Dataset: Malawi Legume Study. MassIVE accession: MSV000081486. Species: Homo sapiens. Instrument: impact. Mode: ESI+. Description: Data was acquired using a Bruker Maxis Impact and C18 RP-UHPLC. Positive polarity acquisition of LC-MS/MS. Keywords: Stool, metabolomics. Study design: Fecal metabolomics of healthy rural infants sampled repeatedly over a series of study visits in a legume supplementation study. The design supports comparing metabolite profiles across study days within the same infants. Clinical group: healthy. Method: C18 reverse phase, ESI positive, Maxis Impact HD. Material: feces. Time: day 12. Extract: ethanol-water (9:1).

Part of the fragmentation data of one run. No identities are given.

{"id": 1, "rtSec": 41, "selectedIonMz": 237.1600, "mz": [237.157, 220.139, 123.108, 165.094, 195.017, 161.075, 186.982, 161.032, 209.944, 105.050, 112.074, 177.020, 207.018, 231.999], "I": [100, 33, 14, 13, 10, 9, 9, 8, 8, 7, 7, 7, 6, 6]}

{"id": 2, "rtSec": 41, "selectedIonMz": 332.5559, "mz": [149.059, 150.062, 123.057, 136.061, 105.033, 216.034, 230.013, 137.066, 299.995, 181.924, 123.035, 315.135, 97.028, 313.189], "I": [100, 20, 20, 10, 6, 6, 6, 4, 4, 3, 3, 3, 3, 3]}

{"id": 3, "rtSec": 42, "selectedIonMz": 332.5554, "mz": [149.059, 123.055, 136.062, 150.062, 105.033, 96.883, 77.041, 247.076, 136.926, 97.110, 106.026, 215.152, 300.919, 151.050], "I": [100, 52, 39, 28, 12, 6, 6, 6, 6, 5, 5, 5, 5, 4]}

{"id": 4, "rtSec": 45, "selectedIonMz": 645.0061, "mz": [337.108, 410.934, 476.040, 574.921, 430.875, 228.039, 342.043, 511.897, 260.013, 357.028, 597.470, 364.007, 499.535, 297.905], "I": [100, 80, 80, 77, 75, 64, 64, 64, 61, 61, 61, 59, 59, 57]}

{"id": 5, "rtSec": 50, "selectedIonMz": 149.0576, "mz": [149.060, 105.033, 98.017, 132.005, 146.032, 104.008, 88.014, 106.037, 90.947, 143.002, 84.046, 128.009, 132.056, 146.005], "I": [100, 15, 5, 4, 3, 3, 3, 3, 3, 3, 2, 2, 2, 2]}

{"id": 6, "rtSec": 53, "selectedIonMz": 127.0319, "mz": [84.961, 102.969, 110.065, 120.965, 115.031, 100.074, 109.047], "I": [100, 40, 20, 17, 15, 14, 11]}

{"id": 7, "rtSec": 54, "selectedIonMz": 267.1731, "mz": [267.172, 250.144, 137.058, 251.144, 218.984, 219.021, 136.063, 84.083, 142.913, 195.015, 257.062, 265.138, 76.030, 160.084], "I": [100, 18, 13, 13, 11, 10, 10, 9, 8, 8, 8, 8, 8, 7]}

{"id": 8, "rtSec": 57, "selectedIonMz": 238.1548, "mz": [220.132, 121.066, 149.059, 230.136, 236.180, 221.140, 222.152, 229.944, 176.037, 211.934, 150.061, 163.114, 81.072, 215.019], "I": [100, 78, 35, 11, 10, 10, 9, 9, 8, 8, 7, 7, 6, 6]}

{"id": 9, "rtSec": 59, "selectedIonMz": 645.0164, "mz": [181.054, 278.820, 402.472, 554.926, 516.756, 361.359, 480.823, 562.793, 278.874, 555.537, 335.911, 486.859, 337.122, 327.024], "I": [100, 100, 94, 94, 90, 87, 87, 87, 84, 84, 77, 77, 74, 65]}

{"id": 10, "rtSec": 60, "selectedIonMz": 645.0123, "mz": [149.057, 586.029, 367.386, 434.850, 370.962, 330.094, 418.896, 402.952, 534.983, 390.972, 539.077, 379.145, 622.041, 163.061], "I": [100, 77, 69, 69, 67, 63, 63, 60, 60, 58, 54, 52, 52, 50]}

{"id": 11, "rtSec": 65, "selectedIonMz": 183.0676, "mz": [165.054, 137.060, 159.971, 97.968, 123.044, 115.981, 131.979, 161.997, 138.062, 166.056, 179.026, 85.103, 125.964, 178.998], "I": [100, 40, 37, 28, 23, 15, 14, 14, 13, 10, 9, 9, 8, 8]}

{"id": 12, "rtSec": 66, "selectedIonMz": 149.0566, "mz": [149.060, 105.034, 131.094, 99.010, 132.002, 122.017, 125.039, 95.042, 147.024, 108.991, 102.058, 130.083], "I": [100, 16, 4, 4, 4, 4, 4, 3, 3, 3, 3, 3]}

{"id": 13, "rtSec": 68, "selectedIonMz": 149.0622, "mz": [149.059, 105.033, 116.033, 131.999, 130.044, 118.989, 130.089, 131.979, 84.960, 80.993, 105.002, 78.996], "I": [100, 20, 6, 5, 4, 4, 3, 3, 3, 2, 2, 2]}

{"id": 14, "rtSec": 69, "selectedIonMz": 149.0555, "mz": [149.058, 105.033, 124.991, 107.025, 128.993, 145.063, 97.004, 131.851, 104.001, 132.006], "I": [100, 26, 12, 9, 7, 7, 6, 6, 4, 4]}

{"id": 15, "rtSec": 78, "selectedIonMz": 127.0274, "mz": [84.960, 81.034, 109.024, 85.963, 81.070], "I": [100, 57, 30, 25, 22]}

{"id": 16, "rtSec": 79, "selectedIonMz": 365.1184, "mz": [243.097, 321.975, 108.047, 300.057, 321.144, 334.082, 341.023, 165.087, 259.994, 358.023, 337.154, 154.914, 232.109, 240.015], "I": [100, 75, 56, 56, 56, 51, 51, 49, 49, 49, 47, 46, 44, 44]}

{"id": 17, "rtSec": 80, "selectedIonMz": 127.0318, "mz": [84.959, 102.968, 114.045, 110.063, 81.032, 108.036, 84.048, 103.949], "I": [100, 40, 29, 24, 20, 18, 16, 16]}

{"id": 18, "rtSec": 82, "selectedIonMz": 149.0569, "mz": [149.059, 105.035, 107.954, 105.014, 115.013, 122.022, 121.034, 139.035, 117.054, 91.050], "I": [100, 20, 8, 5, 5, 4, 4, 4, 4, 2]}

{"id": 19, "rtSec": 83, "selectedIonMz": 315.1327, "mz": [149.060, 150.062, 105.034, 106.035, 148.133, 149.007, 129.110, 304.195, 229.153, 148.977, 203.023, 208.045, 146.064], "I": [100, 16, 10, 3, 3, 3, 2, 2, 2, 2, 2, 2, 2]}

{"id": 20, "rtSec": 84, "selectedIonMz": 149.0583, "mz": [149.060, 105.033, 83.089, 113.069, 139.055, 122.013, 130.087, 105.069, 131.997, 107.048], "I": [100, 14, 9, 6, 6, 6, 6, 5, 5, 4]}

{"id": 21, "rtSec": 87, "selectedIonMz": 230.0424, "mz": [230.040, 161.022, 99.988, 187.926, 136.074, 149.091, 172.085, 89.058, 156.045, 150.065, 207.025, 219.022, 217.028], "I": [100, 13, 12, 10, 9, 9, 8, 8, 7, 6, 6, 6, 6]}

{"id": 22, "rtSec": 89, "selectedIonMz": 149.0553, "mz": [149.059, 122.019, 106.041, 134.044, 84.044, 97.062], "I": [100, 8, 7, 7, 6, 5]}

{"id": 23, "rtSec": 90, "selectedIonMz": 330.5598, "mz": [149.061, 282.030, 162.059, 105.034, 163.063, 300.033, 236.033, 254.038, 208.077, 206.025, 149.035, 174.030, 190.027, 212.020], "I": [100, 34, 18, 13, 12, 11, 10, 9, 9, 8, 8, 7, 7, 7]}

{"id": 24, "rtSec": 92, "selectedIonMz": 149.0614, "mz": [149.060, 105.035, 137.041, 130.090, 88.075, 102.053, 144.047, 128.022, 122.019], "I": [100, 23, 5, 5, 4, 4, 3, 3, 2]}

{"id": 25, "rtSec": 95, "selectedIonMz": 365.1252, "mz": [279.001, 363.248, 294.085, 226.042, 283.034, 363.188, 363.297, 233.096, 159.120, 213.070, 249.150, 335.198, 189.016, 274.914], "I": [100, 93, 87, 83, 83, 83, 83, 80, 67, 67, 67, 63, 57, 57]}

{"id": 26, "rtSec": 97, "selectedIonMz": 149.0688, "mz": [105.034, 134.043, 91.057], "I": [100, 38, 32]}

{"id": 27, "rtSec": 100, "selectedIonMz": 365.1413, "mz": [365.137, 324.052, 342.171, 240.037, 273.010, 187.076, 342.970, 351.346, 222.119, 188.863, 257.003, 233.949, 348.110, 360.173], "I": [100, 10, 10, 7, 7, 7, 6, 6, 6, 5, 5, 5, 5, 5]}

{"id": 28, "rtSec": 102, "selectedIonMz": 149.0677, "mz": [105.036, 122.019, 120.028, 146.088, 133.979, 99.002, 102.055], "I": [100, 46, 44, 30, 26, 21, 21]}

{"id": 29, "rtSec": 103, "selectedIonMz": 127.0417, "mz": [84.961, 102.970, 108.046, 118.036, 99.040, 85.064, 81.033, 116.972], "I": [100, 39, 35, 27, 23, 19, 17, 16]}

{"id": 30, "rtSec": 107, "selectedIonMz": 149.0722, "mz": [105.034, 106.035, 93.071, 77.019, 131.987, 139.981, 104.009, 134.049, 138.027, 92.052, 129.987], "I": [100, 43, 22, 20, 18, 18, 17, 15, 15, 13, 13]}

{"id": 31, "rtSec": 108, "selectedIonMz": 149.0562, "mz": [105.032, 132.004, 95.047, 125.022, 139.038, 126.013, 137.957], "I": [100, 62, 57, 33, 27, 25, 21]}

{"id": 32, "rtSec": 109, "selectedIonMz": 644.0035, "mz": [644.007, 445.984, 149.061, 368.092, 543.577, 640.988, 330.916, 538.973, 305.017, 309.108, 447.156, 442.949, 523.008, 300.996], "I": [100, 10, 8, 8, 7, 7, 7, 6, 6, 6, 6, 5, 5, 5]}

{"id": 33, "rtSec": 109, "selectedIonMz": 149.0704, "mz": [105.034, 132.006, 90.905, 112.079, 122.022, 99.002, 130.044], "I": [100, 43, 41, 40, 29, 25, 23]}

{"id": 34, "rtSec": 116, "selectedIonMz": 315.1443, "mz": [149.060, 150.061, 105.032, 174.103, 95.056, 209.143, 131.837, 214.091, 290.078, 272.041, 238.899, 124.084, 153.133, 295.139], "I": [100, 13, 13, 5, 3, 3, 3, 3, 3, 3, 2, 2, 2, 2]}

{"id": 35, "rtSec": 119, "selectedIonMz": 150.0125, "mz": [105.033, 132.004, 106.022, 89.062], "I": [100, 43, 19, 16]}

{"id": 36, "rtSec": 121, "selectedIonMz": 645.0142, "mz": [149.059, 645.009, 347.015, 489.172, 487.543, 585.031, 517.941, 401.948, 425.473, 435.196, 507.499, 346.931, 377.908, 220.068], "I": [100, 77, 56, 56, 53, 53, 47, 46, 46, 46, 46, 44, 44, 42]}

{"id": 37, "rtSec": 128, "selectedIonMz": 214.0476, "mz": [214.046, 180.125, 149.059, 145.988, 162.008, 143.998, 153.087, 175.030, 185.024, 120.077], "I": [100, 10, 9, 9, 8, 7, 7, 7, 6, 6]}

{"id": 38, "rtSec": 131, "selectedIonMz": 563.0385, "mz": [293.015, 337.109, 295.008, 371.044, 291.143, 523.768, 345.003, 457.969, 484.125, 311.024, 540.034, 159.998, 323.299, 371.978], "I": [100, 20, 20, 14, 12, 11, 10, 10, 9, 9, 9, 9, 9, 8]}

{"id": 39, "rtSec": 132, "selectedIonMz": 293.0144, "mz": [139.035, 291.146, 230.119, 217.019, 243.052, 261.094, 109.068, 147.046, 156.072, 207.136, 257.163, 177.051, 192.020, 217.956], "I": [100, 76, 71, 67, 62, 56, 51, 51, 51, 51, 51, 47, 47, 47]}

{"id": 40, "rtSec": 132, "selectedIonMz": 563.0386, "mz": [293.014, 311.024, 294.015, 156.008, 271.040, 344.997, 199.973, 409.501, 363.015, 295.000, 301.773, 139.038, 224.027, 346.986], "I": [100, 20, 18, 13, 12, 12, 12, 10, 10, 9, 9, 8, 8, 8]}

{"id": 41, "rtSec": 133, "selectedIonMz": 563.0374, "mz": [293.012, 271.031, 345.003, 197.012, 311.020, 295.010, 406.501, 177.025, 335.928, 215.019, 274.979, 488.096, 530.536, 296.986], "I": [100, 31, 15, 14, 13, 13, 12, 9, 9, 9, 9, 9, 9, 9]}

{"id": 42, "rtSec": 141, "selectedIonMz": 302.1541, "mz": [302.155, 159.093, 185.076, 86.100, 132.094, 147.085, 127.072, 220.047, 231.056, 219.895, 247.082, 204.974, 120.085, 207.078], "I": [100, 68, 54, 46, 37, 37, 34, 34, 34, 33, 32, 30, 29, 29]}

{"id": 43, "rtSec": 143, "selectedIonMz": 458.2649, "mz": [458.270, 206.120, 222.113, 277.116, 439.185, 443.253, 215.015, 400.020, 441.497, 444.137, 150.056, 399.086, 222.138, 425.265], "I": [100, 24, 20, 10, 10, 9, 9, 9, 9, 9, 9, 8, 8, 8]}

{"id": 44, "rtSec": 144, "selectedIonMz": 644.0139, "mz": [644.009, 641.702, 243.154, 610.329, 551.041, 287.006, 187.023, 329.039, 494.155, 521.985, 354.830, 422.947, 465.021, 484.727], "I": [100, 14, 14, 12, 12, 11, 11, 10, 10, 10, 10, 10, 10, 10]}

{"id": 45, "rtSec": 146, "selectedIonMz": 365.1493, "mz": [202.004, 303.134, 182.007, 229.992, 112.994, 130.022, 239.972, 142.048, 356.031, 170.977, 85.061, 137.070, 222.983, 245.079], "I": [100, 91, 86, 81, 79, 79, 77, 60, 58, 56, 53, 53, 53, 53]}

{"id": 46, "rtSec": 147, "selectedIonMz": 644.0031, "mz": [644.011, 641.007, 149.057, 442.138, 431.057, 463.061, 548.970, 499.990, 201.037, 510.929, 576.813, 197.014, 220.023, 333.950], "I": [100, 12, 10, 8, 8, 6, 6, 6, 6, 6, 6, 5, 5, 5]}

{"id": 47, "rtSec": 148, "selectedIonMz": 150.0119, "mz": [150.011, 105.033, 126.998, 101.025, 119.022, 77.038], "I": [100, 99, 22, 21, 21, 19]}

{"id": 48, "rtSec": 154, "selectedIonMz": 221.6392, "mz": [206.117, 107.050, 149.059, 156.878, 200.006, 154.080, 84.079, 215.020, 180.943, 112.106, 119.047, 187.065, 106.936, 109.010], "I": [100, 71, 13, 12, 11, 9, 8, 7, 7, 6, 6, 6, 5, 5]}

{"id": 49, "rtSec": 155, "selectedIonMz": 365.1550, "mz": [363.172, 124.961, 294.941, 342.981, 124.079, 183.062, 290.083, 135.008, 357.243, 178.156, 279.042, 239.002, 164.929, 220.025], "I": [100, 55, 43, 43, 42, 41, 41, 39, 39, 38, 38, 36, 35, 33]}

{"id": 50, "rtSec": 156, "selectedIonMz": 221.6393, "mz": [107.050, 206.122, 199.065, 108.054, 109.068, 163.041, 161.054, 189.111, 96.979, 206.993, 215.989, 206.091, 207.123, 121.066], "I": [100, 29, 13, 9, 8, 7, 7, 7, 7, 6, 6, 6, 5, 5]}

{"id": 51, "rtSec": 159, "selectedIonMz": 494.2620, "mz": [494.261, 377.014, 147.049, 174.032, 206.889, 423.923, 469.179, 432.883, 484.993, 337.103, 469.937, 263.106, 339.651, 130.935], "I": [100, 8, 8, 8, 7, 7, 7, 7, 7, 6, 6, 6, 6, 6]}

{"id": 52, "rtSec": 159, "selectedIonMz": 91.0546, "mz": [91.054, 86.017, 89.027], "I": [100, 21, 5]}

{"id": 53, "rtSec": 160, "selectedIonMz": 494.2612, "mz": [494.265, 181.024, 316.195, 434.871, 436.047, 400.253, 229.080, 291.020, 312.111, 365.042, 421.025, 136.080, 413.000, 149.009], "I": [100, 20, 14, 9, 8, 8, 8, 8, 8, 8, 7, 7, 7, 7]}

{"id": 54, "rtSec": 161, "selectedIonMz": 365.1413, "mz": [365.136, 271.076, 99.082, 180.100, 363.134, 266.787, 293.184, 309.033, 144.991, 279.121, 329.182, 194.942, 246.074, 249.908], "I": [100, 8, 6, 6, 6, 5, 5, 5, 5, 5, 5, 5, 5, 5]}

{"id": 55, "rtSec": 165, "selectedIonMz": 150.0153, "mz": [105.034, 132.084, 131.073, 144.983, 122.023, 95.050, 128.020, 132.007], "I": [100, 58, 41, 41, 37, 36, 34, 26]}

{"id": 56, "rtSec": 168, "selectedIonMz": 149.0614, "mz": [149.061, 105.033, 139.988], "I": [100, 42, 7]}

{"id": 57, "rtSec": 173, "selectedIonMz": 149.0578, "mz": [149.059, 105.033, 81.039, 95.034, 128.053, 130.085, 99.017], "I": [100, 20, 7, 6, 5, 5, 4]}

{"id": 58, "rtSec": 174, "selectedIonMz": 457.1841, "mz": [332.101, 333.097, 457.189, 140.069, 286.099, 115.087, 314.088, 165.075, 291.061, 292.953, 126.050, 352.086, 200.081, 253.096], "I": [100, 27, 26, 21, 16, 14, 14, 13, 13, 10, 10, 10, 9, 9]}

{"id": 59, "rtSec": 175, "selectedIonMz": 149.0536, "mz": [105.031, 146.026, 106.987, 107.061, 131.001, 136.073, 130.085], "I": [100, 54, 31, 30, 30, 30, 24]}

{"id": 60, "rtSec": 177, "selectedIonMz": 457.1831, "mz": [332.101, 314.082, 140.072, 259.039, 349.194, 271.108, 136.087, 284.761, 327.136, 411.167, 172.096, 304.186, 359.250, 455.178], "I": [100, 12, 10, 10, 10, 10, 9, 9, 9, 9, 9, 9, 9, 9]}

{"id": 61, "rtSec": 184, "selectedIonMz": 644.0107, "mz": [644.017, 623.313, 561.289, 441.919, 573.940, 267.164, 391.214, 599.439, 641.015, 519.086, 456.737, 514.872, 615.288, 641.844], "I": [100, 13, 11, 10, 10, 10, 10, 10, 10, 9, 9, 9, 9, 9]}

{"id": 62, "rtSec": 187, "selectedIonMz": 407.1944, "mz": [407.198, 184.040, 344.834, 265.020, 122.058, 395.195, 310.778, 265.079, 208.924, 223.027, 171.036, 149.061, 211.032, 253.095], "I": [100, 12, 11, 9, 9, 9, 9, 8, 8, 8, 8, 8, 8, 8]}

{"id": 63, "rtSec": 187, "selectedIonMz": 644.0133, "mz": [644.012, 521.447, 293.190, 369.189, 317.112, 445.210, 238.972, 255.009, 584.140, 342.946, 554.200, 82.944, 312.948, 513.024], "I": [100, 12, 10, 10, 9, 9, 9, 9, 8, 8, 8, 8, 8, 8]}

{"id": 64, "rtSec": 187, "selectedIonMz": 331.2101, "mz": [331.209, 149.060, 329.192, 204.059, 105.032, 150.059, 313.081, 177.009, 212.926, 135.003, 216.047, 223.132, 232.983, 244.144], "I": [100, 67, 18, 9, 8, 7, 6, 5, 5, 5, 4, 4, 4, 4]}

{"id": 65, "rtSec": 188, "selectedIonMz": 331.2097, "mz": [331.210, 149.061, 329.193, 233.096, 281.083, 208.096, 308.966, 135.118, 277.126, 166.095, 236.973, 103.039, 264.051, 115.057], "I": [100, 80, 9, 4, 4, 4, 3, 3, 3, 3, 3, 3, 3, 3]}

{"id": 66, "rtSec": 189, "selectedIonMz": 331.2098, "mz": [331.210, 149.059, 329.191, 150.064, 259.127, 157.100, 210.955, 277.214, 267.914, 304.375, 327.765, 329.230, 203.127, 227.009], "I": [100, 63, 10, 5, 4, 3, 3, 3, 3, 3, 3, 3, 3, 3]}

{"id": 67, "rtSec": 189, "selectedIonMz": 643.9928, "mz": [458.265, 239.036, 303.128, 349.951, 532.029, 446.102, 237.046, 423.939, 284.003, 337.116, 391.370, 449.155, 451.245, 136.930], "I": [100, 88, 80, 80, 78, 75, 70, 70, 68, 68, 68, 68, 68, 65]}

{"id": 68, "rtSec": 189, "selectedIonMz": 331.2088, "mz": [331.210, 149.060, 150.063, 329.195, 227.021, 327.017, 329.229, 260.977, 230.144, 313.278, 263.057, 81.060, 266.963, 287.926], "I": [100, 33, 5, 5, 4, 3, 3, 3, 3, 3, 2, 2, 2, 2]}

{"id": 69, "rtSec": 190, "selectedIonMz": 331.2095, "mz": [331.209, 149.061, 105.033, 329.201, 315.127, 278.200, 150.069, 134.134, 85.064, 209.057, 196.022, 299.306, 244.071, 240.126], "I": [100, 86, 6, 4, 4, 3, 3, 3, 3, 3, 3, 3, 3, 3]}

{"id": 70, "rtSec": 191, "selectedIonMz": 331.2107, "mz": [331.208, 149.061, 329.190, 291.090, 217.151, 168.083, 123.045, 294.735, 316.038, 123.117, 164.008, 286.914, 86.097, 158.022], "I": [100, 87, 13, 5, 4, 4, 3, 3, 3, 3, 3, 3, 3, 3]}

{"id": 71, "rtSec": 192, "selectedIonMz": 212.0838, "mz": [212.084, 205.018, 160.070, 204.033, 125.985, 177.019, 167.024, 149.055, 203.038, 77.039, 134.977, 162.004, 156.063, 147.069], "I": [100, 18, 13, 8, 7, 7, 7, 5, 5, 4, 4, 4, 4, 4]}

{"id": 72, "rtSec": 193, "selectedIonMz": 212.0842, "mz": [212.085, 205.018, 149.060, 125.986, 121.064, 203.108, 124.003, 203.079, 144.003, 193.037, 84.960, 97.100, 196.123, 129.982], "I": [100, 17, 13, 12, 8, 7, 6, 6, 5, 5, 5, 5, 5, 5]}

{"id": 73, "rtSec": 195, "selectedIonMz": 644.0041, "mz": [644.011, 420.176, 481.831, 563.800, 337.108, 286.116, 357.991, 388.212, 493.489, 383.184, 625.757, 149.060, 190.066, 529.571], "I": [100, 14, 13, 10, 10, 10, 9, 9, 9, 9, 9, 9, 9, 9]}

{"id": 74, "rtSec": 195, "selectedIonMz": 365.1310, "mz": [223.116, 255.115, 147.069, 176.119, 205.010, 152.082, 335.022, 133.086, 145.108, 275.115, 257.147, 363.211, 101.071, 130.980], "I": [100, 80, 71, 71, 62, 60, 60, 58, 58, 58, 56, 53, 51, 47]}

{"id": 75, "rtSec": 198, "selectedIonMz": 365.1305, "mz": [365.135, 319.157, 249.071, 344.965, 363.169, 312.713, 239.065, 335.004, 239.105, 194.094, 294.936, 339.129, 264.774, 271.051], "I": [100, 11, 11, 10, 9, 8, 8, 8, 7, 7, 7, 7, 6, 6]}

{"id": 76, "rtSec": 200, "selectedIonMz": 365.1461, "mz": [281.125, 268.992, 298.890, 243.101, 230.976, 247.004, 272.110, 281.081, 282.092, 351.086, 124.079, 344.830, 363.194, 146.062], "I": [100, 76, 69, 67, 65, 59, 59, 57, 57, 55, 53, 53, 53, 51]}

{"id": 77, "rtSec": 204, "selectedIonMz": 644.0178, "mz": [644.012, 277.993, 192.123, 140.071, 536.556, 484.318, 554.218, 605.006, 541.497, 555.474, 209.084, 83.024, 244.142, 365.104], "I": [100, 13, 11, 11, 11, 10, 10, 10, 9, 9, 9, 9, 9, 9]}

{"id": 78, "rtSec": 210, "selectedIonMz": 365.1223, "mz": [238.109, 117.091, 324.130, 203.055, 345.201, 226.010, 251.064, 79.053, 206.123, 323.946, 338.899, 267.089, 124.075, 339.218], "I": [100, 79, 70, 63, 59, 52, 52, 48, 46, 46, 44, 43, 41, 41]}

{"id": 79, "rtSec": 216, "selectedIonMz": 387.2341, "mz": [387.238, 360.131, 263.137, 286.064, 86.095, 348.118, 272.113, 111.078, 247.933, 184.080, 244.194, 336.034, 371.234, 105.005], "I": [100, 18, 16, 16, 16, 16, 15, 14, 14, 14, 14, 14, 14, 13]}

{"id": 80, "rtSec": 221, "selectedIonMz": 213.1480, "mz": [213.146, 84.964, 123.083, 145.044, 177.139, 81.073, 129.994, 162.018, 189.008, 176.073, 120.978, 161.060, 129.974, 189.095], "I": [100, 16, 13, 13, 12, 11, 11, 11, 11, 9, 9, 9, 9, 9]}

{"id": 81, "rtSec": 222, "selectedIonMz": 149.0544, "mz": [105.034, 108.020, 128.023, 132.004, 122.070, 122.022], "I": [100, 37, 31, 25, 22, 16]}

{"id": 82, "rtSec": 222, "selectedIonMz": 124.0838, "mz": [124.086, 84.054, 121.021, 108.047], "I": [100, 4, 3, 3]}

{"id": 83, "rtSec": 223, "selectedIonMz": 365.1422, "mz": [124.078, 117.091, 214.123, 307.140, 305.146, 363.193, 136.921, 201.075, 245.120, 340.978, 203.058, 264.994, 185.014, 199.023], "I": [100, 90, 83, 83, 81, 81, 71, 67, 67, 67, 64, 64, 62, 62]}

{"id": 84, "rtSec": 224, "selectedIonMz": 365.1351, "mz": [365.137, 324.147, 347.178, 355.659, 219.087, 126.091, 338.802, 86.098, 289.050, 167.082, 207.012, 272.196, 145.101, 263.085], "I": [100, 17, 12, 11, 10, 9, 9, 9, 9, 8, 8, 8, 7, 7]}

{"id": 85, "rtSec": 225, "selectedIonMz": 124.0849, "mz": [124.088, 84.960, 102.969], "I": [100, 6, 6]}

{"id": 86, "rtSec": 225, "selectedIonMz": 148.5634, "mz": [105.036, 135.030, 103.011, 77.035, 102.010, 106.035], "I": [100, 75, 60, 56, 54, 54]}

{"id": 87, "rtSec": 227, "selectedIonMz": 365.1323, "mz": [365.135, 363.208, 209.077, 193.090, 324.138, 266.891, 355.183, 179.010, 349.980, 183.807, 241.121, 291.069, 173.123, 269.819], "I": [100, 12, 11, 8, 7, 7, 6, 6, 6, 5, 5, 5, 5, 5]}

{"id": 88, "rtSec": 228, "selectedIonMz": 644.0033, "mz": [642.309, 442.690, 603.145, 327.141, 521.812, 611.712, 557.507, 640.959, 641.750, 292.143, 102.054, 343.022, 400.220, 487.042], "I": [100, 79, 79, 72, 64, 59, 57, 55, 55, 53, 52, 52, 50, 50]}

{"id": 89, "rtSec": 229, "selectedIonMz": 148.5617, "mz": [105.036, 120.022, 85.082, 104.055, 91.053, 97.970], "I": [100, 33, 31, 24, 22, 19]}

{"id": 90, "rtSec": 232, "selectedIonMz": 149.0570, "mz": [149.060, 105.033, 104.007, 107.027], "I": [100, 20, 9, 4]}

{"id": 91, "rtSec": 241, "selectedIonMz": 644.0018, "mz": [644.010, 627.306, 398.202, 538.588, 131.071, 180.114, 227.168, 610.201, 216.039, 222.006, 641.407, 303.180, 367.182, 467.346], "I": [100, 16, 15, 14, 13, 11, 11, 11, 11, 11, 11, 11, 11, 11]}
